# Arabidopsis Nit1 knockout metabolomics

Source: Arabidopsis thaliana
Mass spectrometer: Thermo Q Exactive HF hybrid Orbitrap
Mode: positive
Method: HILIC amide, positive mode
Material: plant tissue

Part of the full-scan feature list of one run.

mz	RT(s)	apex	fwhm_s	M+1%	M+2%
355.1869	397	1.5e6	3	19	-
165.1138	397	1.3e6	4	-	-
222.0434	398	1.4e6	3	-	-
235.1114	398	3.1e6	3	14	-
122.0714	398	2.9e6	4	7	-
391.1208	398	2.3e6	4	-	-
204.1221	398	1.2e6	11	-	-
145.1085	399	7.1e6	3	7	-
176.0742	399	4.2e6	3	6	-
161.0632	399	3.3e6	3	-	-
256.1392	399	2.2e6	4	-	-
198.0872	399	2.0e6	3	-	-
208.0687	399	1.7e6	6	-	-
132.0843	399	1.5e6	3	-	-
231.1339	399	1.4e6	4	-	-
111.0918	399	1.4e6	11	-	-
225.0761	399	1.3e6	4	-	-
130.0864	399	1.2e6	3	-	-
239.1127	399	1.2e6	3	-	-
146.0602	399	8.9e6	2	10	5
352.1606	399	8.2e6	2	13	-
191.0851	399	4.8e6	3	7	-
303.1454	399	3.1e6	3	16	-
362.1087	399	1.4e6	3	-	-
240.0716	400	8.5e6	2	9	-
185.0446	400	4.1e6	2	-	-
199.0634	400	3.7e6	4	-	-
560.2343	400	3.2e6	3	25	-
471.1766	400	2.9e6	2	24	-
210.0611	400	2.5e6	2	-	-
91.0290	400	2.5e6	2	-	-
160.0605	400	2.2e6	3	-	-
554.1874	400	2.0e6	2	21	-
190.1076	400	2.0e6	5	-	-
373.1465	400	1.9e6	4	-	-
91.0308	400	1.7e6	2	-	-
170.1177	400	1.5e6	4	-	-
454.2287	400	1.4e6	2	-	-
313.0855	400	1.3e6	2	26	-
205.0344	400	1.2e6	1	-	-
419.1918	400	1.1e6	3	-	-
127.0391	400	1.1e6	2	-	-
332.1342	400	7.5e6	2	15	-
191.1432	400	4.9e6	3	14	-
335.0611	400	3.9e6	3	11	-
369.0795	400	3.0e6	2	19	-
352.1029	400	2.7e6	3	23	-
431.0016	400	2.4e6	3	-	-
386.1448	400	1.6e6	4	12	-
397.1607	400	1.4e6	2	28	-
412.2181	400	1.1e6	3	-	-
212.1283	401	4.8e6	2	-	-
240.1014	401	4.0e6	6	10	-
260.1905	401	3.2e6	3	11	-
230.1524	401	3.0e6	2	-	-
588.2656	401	2.8e6	2	30	-
130.0500	401	2.6e6	7	4	-
183.1494	401	1.6e6	2	-	-
217.1185	401	1.6e6	3	-	-
279.9680	401	1.4e6	3	-	-
249.1270	401	1.3e6	2	-	-
358.0992	401	1.1e6	3	-	-
385.0535	401	7.2e6	3	19	6
424.2115	401	5.7e6	2	22	-
118.0863	401	2.9e6	8	4	-
74.0965	401	2.5e6	7	-	-
209.0846	401	1.7e6	4	-	-
328.1970	401	1.5e6	3	-	-
84.0445	401	1.1e6	10	-	-
384.1769	402	9.4e6	2	19	-
355.1867	402	6.0e6	3	19	-
400.2446	402	1.5e6	2	-	-
293.1135	402	1.3e6	3	-	-
567.2664	402	1.2e6	2	-	-
160.0758	402	2.0e6	3	-	-
95.0605	402	5.8e6	3	5	-
338.1383	402	5.3e6	2	-	-
146.1652	402	5.2e6	2	-	-
393.1427	402	4.0e6	2	-	-
292.1328	402	3.6e6	2	-	-
321.0950	402	2.7e6	5	-	-
254.1171	402	1.6e6	4	-	-
267.1109	402	1.5e6	2	-	-
255.1378	402	1.3e6	2	-	-
481.1932	402	1.2e6	2	-	-
382.1610	402	1.2e6	2	-	-
210.0797	403	4.5e6	3	7	7
248.0356	403	2.8e6	3	8	7
74.0965	403	2.7e6	9	8	-
385.1068	403	2.6e6	3	16	-
112.8958	403	2.3e6	2	-	-
144.0788	403	2.2e6	3	-	-
343.0430	403	2.0e6	2	-	-
328.1870	403	1.7e6	1	-	-
104.1071	403	1.1e6	11	-	-
223.0538	403	1.4e6	3	-	-
181.0375	404	8.6e6	2	8	6
146.1653	404	7.5e6	8	8	-
117.1024	404	1.4e6	3	-	-
129.1387	404	1.4e6	8	-	-
